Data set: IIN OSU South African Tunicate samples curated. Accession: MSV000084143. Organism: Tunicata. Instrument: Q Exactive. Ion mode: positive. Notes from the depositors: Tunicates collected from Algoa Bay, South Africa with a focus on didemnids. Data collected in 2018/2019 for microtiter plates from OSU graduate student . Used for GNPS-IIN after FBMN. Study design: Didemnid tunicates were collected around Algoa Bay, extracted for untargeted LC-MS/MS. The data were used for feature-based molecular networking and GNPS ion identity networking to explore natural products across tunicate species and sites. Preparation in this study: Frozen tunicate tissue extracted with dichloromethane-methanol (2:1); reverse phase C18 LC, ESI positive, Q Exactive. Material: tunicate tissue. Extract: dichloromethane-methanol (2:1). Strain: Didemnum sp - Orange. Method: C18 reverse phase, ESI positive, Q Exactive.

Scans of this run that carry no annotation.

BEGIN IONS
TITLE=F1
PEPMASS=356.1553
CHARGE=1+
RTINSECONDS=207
261.0970 83
237.0971 10
219.0861 100
219.0508 78
195.0500 36
195.0137 3
171.0137 41
153.0031 6
137.0264 2
134.9915 2
END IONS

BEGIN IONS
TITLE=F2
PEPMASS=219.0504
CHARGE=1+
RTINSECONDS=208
219.0502 70
203.1442 4
195.0502 26
194.0300 3
172.9935 3
171.0137 100
153.0033 13
82.9449 3
END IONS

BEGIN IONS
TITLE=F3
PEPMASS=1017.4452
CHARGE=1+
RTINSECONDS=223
1017.4453 100
999.4378 14
888.1336 4
661.3903 11
643.3754 7
548.3087 4
502.3015 11
435.7557 4
417.2480 28
306.1785 22
END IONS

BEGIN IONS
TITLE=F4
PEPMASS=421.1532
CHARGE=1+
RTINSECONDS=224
277.0742 18
261.0971 39
253.0383 23
253.0013 80
247.0115 37
229.0014 100
219.0861 52
219.0507 43
195.0500 15
171.0137 26
END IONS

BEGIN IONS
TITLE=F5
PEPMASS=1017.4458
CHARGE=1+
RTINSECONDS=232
1017.4438 100
999.4306 10
647.3725 10
601.3699 7
547.3275 6
502.2988 13
417.2464 26
389.2155 11
306.1775 20
278.1476 5
END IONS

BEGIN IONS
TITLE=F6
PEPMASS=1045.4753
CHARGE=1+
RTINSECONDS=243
1045.4745 100
914.3747 5
661.3896 15
643.3776 5
615.3835 10
547.3212 8
502.3008 11
417.2459 44
306.1782 34
244.0153 6
END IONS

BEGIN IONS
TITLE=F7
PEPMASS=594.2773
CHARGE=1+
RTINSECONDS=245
594.2797 8
589.2714 16
571.2604 100
553.2496 19
535.2393 20
517.2269 10
455.2818 4
437.2743 4
172.9430 5
109.1013 8
END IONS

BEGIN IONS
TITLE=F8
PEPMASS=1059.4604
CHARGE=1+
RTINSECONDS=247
1059.4556 100
857.6568 8
780.9645 7
643.3730 10
530.2953 22
445.2408 8
417.2471 29
312.8114 7
307.1629 7
306.1804 9
END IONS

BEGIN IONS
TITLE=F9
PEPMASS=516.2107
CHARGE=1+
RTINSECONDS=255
295.0469 3
295.0120 35
277.0728 3
277.0377 24
261.0970 4
253.0371 4
253.0012 100
247.0120 4
229.0013 25
219.0861 3
END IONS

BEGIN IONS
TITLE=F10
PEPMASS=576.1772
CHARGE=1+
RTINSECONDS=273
439.1114 14
397.0634 13
397.0242 16
379.0509 11
355.0151 30
330.9785 12
312.9679 61
294.9935 37
288.9678 55
270.9572 100
END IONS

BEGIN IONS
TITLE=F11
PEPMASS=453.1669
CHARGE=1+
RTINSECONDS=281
453.1627 100
184.0726 53
166.8060 17
91.0057 16
END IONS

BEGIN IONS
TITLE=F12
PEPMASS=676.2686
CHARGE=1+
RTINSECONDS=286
353.6600 5
353.0332 34
310.9890 32
286.9889 6
273.7540 4
268.9779 100
184.0727 26
184.0586 5
155.1352 4
91.9013 4
END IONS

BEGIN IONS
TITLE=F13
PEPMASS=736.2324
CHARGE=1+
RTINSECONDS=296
497.0945 3
455.0502 9
430.9656 4
413.0013 15
388.9655 79
370.9925 6
364.9659 10
346.9553 100
328.9427 5
184.0734 5
END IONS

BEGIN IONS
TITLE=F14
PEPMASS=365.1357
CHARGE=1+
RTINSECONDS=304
365.1357 100
184.0730 10
140.1432 13
122.1284 3
86.0967 4
END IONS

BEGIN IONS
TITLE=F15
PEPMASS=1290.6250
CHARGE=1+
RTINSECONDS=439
637.3044 100
581.2418 75
525.1791 35
469.1179 10
393.0858 13
337.0226 20
239.0457 4
147.1165 5
83.0491 5
END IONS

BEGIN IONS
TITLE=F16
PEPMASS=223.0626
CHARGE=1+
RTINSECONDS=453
223.0638 100
207.0306 24
181.1089 14
164.0814 71
140.9616 15
136.0861 13
121.9282 12
112.9671 12
87.9415 13
END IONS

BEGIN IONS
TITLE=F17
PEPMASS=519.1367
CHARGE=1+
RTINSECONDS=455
415.0356 9
359.0294 12
344.9755 20
299.0612 100
283.0307 9
281.0498 10
239.0943 7
167.0550 35
149.0446 12
91.0572 22
END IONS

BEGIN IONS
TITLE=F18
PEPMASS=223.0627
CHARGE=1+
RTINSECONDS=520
223.0632 100
207.0316 11
181.9356 10
164.1179 12
164.0815 64
158.9719 13
91.9012 11
82.9450 10
END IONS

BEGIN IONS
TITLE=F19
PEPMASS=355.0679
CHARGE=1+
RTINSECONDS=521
355.0689 78
308.9001 10
303.0205 17
285.0091 88
268.9776 18
267.0012 4
114.0731 7
91.0572 100
82.9449 4
END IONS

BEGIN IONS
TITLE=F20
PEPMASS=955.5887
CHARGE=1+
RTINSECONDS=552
955.5892 100
723.4421 5
677.3979 7
443.2358 6
434.9278 4
369.2036 11
301.1774 5
219.1741 13
206.0712 4
174.0448 3
END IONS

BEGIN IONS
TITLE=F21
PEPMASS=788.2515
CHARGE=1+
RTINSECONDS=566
429.0872 9
359.0273 15
355.0692 8
299.0610 12
265.0738 10
225.0429 15
223.0638 17
191.0550 100
184.0729 14
167.0552 20
END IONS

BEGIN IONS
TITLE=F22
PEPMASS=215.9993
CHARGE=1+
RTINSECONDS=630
175.0982 3
173.9885 64
134.0714 2
87.9770 100
END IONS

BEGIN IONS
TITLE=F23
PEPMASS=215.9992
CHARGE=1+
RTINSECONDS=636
175.0981 2
173.9885 62
87.9770 100
END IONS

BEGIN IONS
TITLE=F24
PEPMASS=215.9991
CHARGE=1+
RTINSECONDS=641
173.9885 63
87.9770 100
END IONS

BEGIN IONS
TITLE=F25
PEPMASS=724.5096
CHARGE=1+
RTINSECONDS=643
681.4742 3
441.3065 2
431.9104 2
119.0854 100
91.0543 3
END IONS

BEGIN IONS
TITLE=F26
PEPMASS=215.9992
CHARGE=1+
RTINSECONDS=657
173.9884 60
87.9770 100
END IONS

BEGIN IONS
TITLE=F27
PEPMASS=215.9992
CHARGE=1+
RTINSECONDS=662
173.9885 63
87.9770 100
END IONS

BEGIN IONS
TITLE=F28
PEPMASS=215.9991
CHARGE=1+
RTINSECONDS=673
173.9884 62
87.9770 100
END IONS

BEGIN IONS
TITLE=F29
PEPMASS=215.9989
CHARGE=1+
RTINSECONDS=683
173.9884 63
173.7859 2
87.9769 100
END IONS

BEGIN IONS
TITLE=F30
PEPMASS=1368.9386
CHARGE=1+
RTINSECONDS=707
663.4532 78
607.4902 3
607.3903 58
551.3268 51
495.2649 100
439.2025 50
383.1395 18
327.0774 4
END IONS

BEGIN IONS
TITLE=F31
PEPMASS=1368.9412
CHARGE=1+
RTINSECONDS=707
663.4527 79
607.3901 58
551.3280 47
495.2653 100
439.2026 46
383.1399 15
327.0769 3
END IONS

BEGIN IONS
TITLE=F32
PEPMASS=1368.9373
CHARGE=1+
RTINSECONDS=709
1221.6406 4
663.4532 76
607.3901 54
551.3276 55
495.2642 100
439.2027 49
437.6918 4
383.1407 16
350.9301 4
327.0778 8
END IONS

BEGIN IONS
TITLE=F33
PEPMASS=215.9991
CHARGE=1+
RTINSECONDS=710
173.9883 60
161.8739 2
87.9769 100
END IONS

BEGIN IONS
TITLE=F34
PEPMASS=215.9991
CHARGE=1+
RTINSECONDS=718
215.9996 2
175.0978 2
173.9883 67
87.9769 100
END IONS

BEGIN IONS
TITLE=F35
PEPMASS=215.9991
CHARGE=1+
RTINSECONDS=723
173.9884 63
134.0714 3
87.9769 100
END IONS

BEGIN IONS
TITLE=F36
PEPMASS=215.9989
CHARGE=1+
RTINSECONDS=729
173.9883 73
134.0712 2
87.9769 100
END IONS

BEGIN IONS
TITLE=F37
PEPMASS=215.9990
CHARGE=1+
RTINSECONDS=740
175.0979 3
173.9883 61
134.0713 2
87.9769 100
END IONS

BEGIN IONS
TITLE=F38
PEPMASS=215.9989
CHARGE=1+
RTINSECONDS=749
175.0972 3
174.1022 3
173.9883 68
134.0709 3
87.9769 100
END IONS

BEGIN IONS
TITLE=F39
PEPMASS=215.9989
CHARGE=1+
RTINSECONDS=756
175.0980 3
173.9883 71
134.0706 2
87.9769 100
END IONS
